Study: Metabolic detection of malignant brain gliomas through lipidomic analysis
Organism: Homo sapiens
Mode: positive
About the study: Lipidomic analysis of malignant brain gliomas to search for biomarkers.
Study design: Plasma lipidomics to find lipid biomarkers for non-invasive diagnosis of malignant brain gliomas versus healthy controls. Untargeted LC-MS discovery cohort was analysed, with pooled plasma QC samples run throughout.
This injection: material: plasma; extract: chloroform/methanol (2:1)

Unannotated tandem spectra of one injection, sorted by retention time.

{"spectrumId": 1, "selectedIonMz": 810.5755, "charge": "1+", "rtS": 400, "ions": [[59.0612, 3], [60.0815, 3], [86.0970, 19], [104.1075, 2], [125.0000, 10], [184.0733, 100], [185.0763, 4], [810.5797, 11]]}

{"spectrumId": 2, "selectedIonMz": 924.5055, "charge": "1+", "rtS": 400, "ions": [[86.0970, 21], [125.0000, 13], [184.0734, 100], [185.0770, 9], [186.0782, 3], [820.5266, 3]]}

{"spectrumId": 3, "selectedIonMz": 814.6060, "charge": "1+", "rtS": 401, "ions": [[60.0816, 3], [86.0970, 18], [125.0000, 9], [184.0733, 100], [185.0768, 4], [756.5532, 15], [757.5553, 5]]}

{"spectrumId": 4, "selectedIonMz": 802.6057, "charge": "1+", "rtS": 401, "ions": [[60.0816, 3], [86.0970, 17], [125.0000, 10], [184.0733, 100], [185.0769, 4], [219.1743, 2], [744.5534, 10], [745.5544, 3]]}

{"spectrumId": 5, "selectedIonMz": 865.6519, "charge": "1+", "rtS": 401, "ions": [[60.0816, 4], [86.0970, 20], [125.0000, 11], [184.0733, 100], [185.0771, 6]]}

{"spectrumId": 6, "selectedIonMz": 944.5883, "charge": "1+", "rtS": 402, "ions": [[86.0970, 20], [125.0000, 11], [184.0733, 100], [185.0769, 4], [876.5898, 3], [908.6114, 4], [944.5833, 10]]}

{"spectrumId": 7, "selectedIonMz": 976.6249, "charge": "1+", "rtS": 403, "ions": [[86.0971, 18], [125.0001, 11], [184.0734, 100], [185.0768, 4], [918.5750, 21], [919.5778, 8]]}

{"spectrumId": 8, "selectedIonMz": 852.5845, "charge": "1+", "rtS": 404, "ions": [[60.0815, 4], [86.0970, 18], [124.9999, 10], [184.0732, 100], [185.0769, 3], [784.5843, 9], [785.5880, 3], [816.6118, 4], [852.5792, 2]]}

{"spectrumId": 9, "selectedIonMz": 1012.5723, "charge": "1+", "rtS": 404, "ions": [[71.0736, 2], [86.0970, 22], [98.9846, 2], [125.0000, 14], [184.0733, 100], [185.0769, 6], [1012.5743, 17]]}

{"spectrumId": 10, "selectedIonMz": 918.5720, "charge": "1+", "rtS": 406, "ions": [[86.0970, 17], [125.0000, 11], [184.0733, 100], [185.0768, 3], [918.5747, 19]]}

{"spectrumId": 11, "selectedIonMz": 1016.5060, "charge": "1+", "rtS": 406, "ions": [[71.0736, 3], [86.0970, 23], [98.9846, 3], [124.9999, 15], [184.0733, 100], [185.0768, 8], [1016.5153, 10]]}

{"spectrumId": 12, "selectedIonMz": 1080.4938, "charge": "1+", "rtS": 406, "ions": [[86.0970, 22], [98.9847, 3], [125.0000, 15], [184.0733, 100], [185.0770, 5], [1080.4978, 27]]}

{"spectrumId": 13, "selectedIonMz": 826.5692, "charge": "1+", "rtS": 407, "ions": [[60.0816, 3], [86.0970, 17], [125.0000, 10], [184.0733, 100], [185.0772, 3], [826.5729, 11]]}

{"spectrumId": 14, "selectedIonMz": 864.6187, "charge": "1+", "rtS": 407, "ions": [[60.0815, 3], [86.0970, 15], [124.9999, 8], [184.0732, 100], [185.0770, 2], [806.5687, 14], [807.5718, 5]]}

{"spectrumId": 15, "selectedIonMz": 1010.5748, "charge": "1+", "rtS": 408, "ions": [[71.0737, 2], [86.0970, 22], [98.9844, 2], [125.0000, 13], [184.0733, 100], [185.0770, 3], [1010.5768, 20]]}

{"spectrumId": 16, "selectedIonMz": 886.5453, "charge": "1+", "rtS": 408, "ions": [[86.0970, 23], [125.0000, 11], [146.9819, 3], [184.0733, 100], [185.0768, 5], [668.5944, 7], [828.5195, 3], [828.5945, 4], [886.5482, 15]]}

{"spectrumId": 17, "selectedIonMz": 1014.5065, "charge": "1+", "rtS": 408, "ions": [[71.0736, 2], [86.0970, 21], [98.9847, 3], [125.0000, 14], [184.0733, 100], [185.0768, 6], [978.5333, 3]]}

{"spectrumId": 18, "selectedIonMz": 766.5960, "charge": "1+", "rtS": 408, "ions": [[60.0816, 3], [86.0970, 19], [104.1074, 4], [125.0000, 9], [146.9817, 5], [184.0733, 100], [185.0771, 4], [496.3399, 16], [497.3438, 3]]}

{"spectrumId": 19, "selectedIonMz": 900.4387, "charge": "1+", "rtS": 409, "ions": [[86.0970, 20], [124.9999, 11], [184.0732, 100], [185.0768, 5], [900.4343, 7]]}

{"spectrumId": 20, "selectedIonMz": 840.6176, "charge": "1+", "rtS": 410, "ions": [[60.0816, 4], [86.0970, 18], [125.0000, 9], [184.0733, 100], [185.0769, 4], [198.0890, 4], [782.5699, 12], [783.5728, 4]]}

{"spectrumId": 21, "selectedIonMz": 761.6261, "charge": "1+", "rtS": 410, "ions": [[60.0816, 3], [86.0970, 14], [125.0000, 8], [184.0733, 100], [185.0770, 3], [703.5751, 11], [704.5784, 3]]}

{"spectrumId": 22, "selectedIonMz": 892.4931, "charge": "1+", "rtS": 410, "ions": [[86.0970, 19], [125.0000, 11], [184.0732, 100], [185.0768, 6]]}

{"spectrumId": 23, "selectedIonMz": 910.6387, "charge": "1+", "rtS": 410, "ions": [[86.0970, 17], [104.1073, 2], [124.9999, 10], [184.0733, 100], [185.0769, 4], [784.5842, 3], [816.6094, 5], [852.6009, 4]]}

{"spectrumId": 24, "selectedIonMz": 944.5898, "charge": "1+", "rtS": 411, "ions": [[86.0970, 21], [125.0000, 12], [184.0733, 100], [185.0767, 4], [686.5406, 2], [876.5861, 3], [908.6126, 7], [909.6160, 2], [944.5796, 9]]}

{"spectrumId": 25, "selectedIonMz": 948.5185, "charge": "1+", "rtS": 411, "ions": [[71.0736, 2], [86.0970, 21], [125.0000, 14], [184.0733, 100], [185.0769, 8], [948.5225, 6]]}

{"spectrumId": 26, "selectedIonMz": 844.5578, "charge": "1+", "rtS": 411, "ions": [[60.0815, 5], [86.0970, 30], [125.0000, 12], [184.0734, 100], [185.0770, 5], [198.0898, 3], [844.5562, 21]]}

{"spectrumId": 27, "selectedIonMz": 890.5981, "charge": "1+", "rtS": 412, "ions": [[86.0970, 19], [125.0000, 11], [184.0733, 100], [185.0768, 6], [831.5047, 2], [832.4893, 2], [890.5967, 2]]}

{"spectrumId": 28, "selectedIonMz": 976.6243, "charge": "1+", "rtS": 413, "ions": [[86.0970, 19], [124.9999, 11], [184.0732, 100], [185.0769, 3], [918.5740, 26], [919.5775, 10]]}

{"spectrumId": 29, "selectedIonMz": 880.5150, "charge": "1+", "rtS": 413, "ions": [[86.0970, 18], [125.0000, 11], [184.0733, 100], [185.0768, 8], [880.5134, 9]]}

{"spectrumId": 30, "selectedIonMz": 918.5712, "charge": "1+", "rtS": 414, "ions": [[86.0970, 18], [125.0000, 11], [184.0733, 100], [185.0771, 3], [918.5751, 19]]}

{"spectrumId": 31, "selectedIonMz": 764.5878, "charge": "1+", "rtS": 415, "ions": [[60.0816, 3], [86.0970, 15], [125.0000, 7], [184.0734, 100], [185.0773, 5], [706.5378, 18], [707.5412, 5]]}

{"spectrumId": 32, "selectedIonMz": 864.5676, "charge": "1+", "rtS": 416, "ions": [[60.0816, 4], [86.0970, 19], [125.0000, 10], [184.0733, 100], [185.0771, 6], [252.2682, 3], [264.2684, 25], [265.2716, 16], [266.2746, 2], [282.2789, 3], [520.5086, 3], [521.5131, 9], [522.5139, 3], [806.5731, 3], [845.6224, 3], [864.5651, 7]]}

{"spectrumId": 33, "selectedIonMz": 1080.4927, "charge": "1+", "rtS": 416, "ions": [[86.0970, 22], [98.9846, 4], [125.0000, 15], [184.0734, 100], [185.0774, 4], [1080.4977, 29]]}

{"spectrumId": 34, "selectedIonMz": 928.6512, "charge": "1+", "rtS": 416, "ions": [[86.0970, 20], [125.0000, 12], [184.0734, 100], [185.0768, 4], [928.6532, 11]]}

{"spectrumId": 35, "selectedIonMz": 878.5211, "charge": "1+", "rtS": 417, "ions": [[86.0970, 20], [104.1075, 2], [125.0000, 12], [184.0734, 100], [185.0769, 6]]}

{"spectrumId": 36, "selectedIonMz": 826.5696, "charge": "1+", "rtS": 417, "ions": [[60.0816, 4], [86.0970, 18], [125.0000, 12], [184.0734, 100], [826.5725, 13]]}

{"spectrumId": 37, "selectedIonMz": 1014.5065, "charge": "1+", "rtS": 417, "ions": [[71.0736, 2], [86.0970, 22], [98.9846, 2], [125.0000, 14], [184.0733, 100], [185.0769, 5], [978.5339, 3], [1014.5166, 12]]}

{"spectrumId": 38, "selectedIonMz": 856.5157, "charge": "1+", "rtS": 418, "ions": [[60.0816, 4], [86.0970, 19], [87.1004, 2], [125.0001, 12], [184.0734, 100], [185.0770, 9], [186.0777, 2], [856.5160, 6]]}

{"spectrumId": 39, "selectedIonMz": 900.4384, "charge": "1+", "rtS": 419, "ions": [[86.0970, 20], [125.0000, 12], [184.0734, 100], [185.0771, 5], [900.4354, 8]]}

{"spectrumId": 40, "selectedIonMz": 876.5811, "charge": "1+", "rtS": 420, "ions": [[86.0970, 19], [104.1074, 2], [125.0000, 11], [184.0734, 100], [185.0770, 5], [876.5798, 3]]}

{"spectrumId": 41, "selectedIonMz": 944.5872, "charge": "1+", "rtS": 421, "ions": [[71.0737, 2], [86.0970, 20], [125.0000, 12], [184.0734, 100], [185.0769, 4], [908.6140, 6], [909.6176, 2], [944.5873, 9]]}

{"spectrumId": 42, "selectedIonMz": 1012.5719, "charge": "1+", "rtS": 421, "ions": [[71.0737, 3], [86.0970, 21], [98.9847, 2], [125.0000, 14], [184.0733, 100], [185.0768, 5], [976.5351, 2], [1012.5689, 16]]}

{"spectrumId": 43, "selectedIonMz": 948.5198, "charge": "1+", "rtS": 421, "ions": [[86.0970, 21], [125.0000, 13], [184.0734, 100], [185.0771, 6], [948.5206, 9]]}

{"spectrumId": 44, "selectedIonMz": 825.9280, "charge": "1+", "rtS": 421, "ions": [[60.0816, 3], [86.0970, 18], [125.0001, 9], [184.0734, 100]]}

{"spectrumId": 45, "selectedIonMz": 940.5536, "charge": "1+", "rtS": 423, "ions": [[71.0735, 4], [86.0970, 41], [91.9300, 4], [125.0000, 12], [146.9816, 19], [177.9567, 2], [184.0734, 100], [185.0772, 4], [440.4519, 2], [685.5376, 31], [686.5389, 16], [881.4782, 14], [882.5062, 4], [893.5638, 3], [940.5549, 34]]}

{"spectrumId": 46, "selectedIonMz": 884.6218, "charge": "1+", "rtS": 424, "ions": [[86.0970, 16], [125.0000, 8], [184.0734, 100], [185.0769, 2], [826.5728, 21], [827.5735, 7]]}

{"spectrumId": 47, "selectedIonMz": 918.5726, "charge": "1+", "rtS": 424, "ions": [[86.0970, 20], [125.0000, 11], [184.0734, 100], [185.0775, 3], [918.5762, 16]]}

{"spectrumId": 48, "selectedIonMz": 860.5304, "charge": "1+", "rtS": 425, "ions": [[60.0815, 4], [86.0970, 21], [124.9999, 10], [184.0733, 100], [185.0769, 5], [860.5265, 8]]}

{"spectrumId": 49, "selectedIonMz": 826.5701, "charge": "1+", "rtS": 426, "ions": [[60.0816, 4], [86.0970, 17], [125.0001, 10], [184.0734, 100], [185.0767, 3], [826.5713, 16]]}

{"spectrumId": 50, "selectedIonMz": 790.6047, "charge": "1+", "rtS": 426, "ions": [[60.0816, 3], [86.0970, 15], [125.0000, 7], [184.0733, 100], [185.0769, 3], [732.5533, 17], [733.5570, 5]]}

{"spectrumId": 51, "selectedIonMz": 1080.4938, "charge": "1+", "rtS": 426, "ions": [[86.0970, 21], [98.9848, 3], [125.0000, 15], [184.0733, 100], [185.0770, 5], [1080.4978, 26]]}
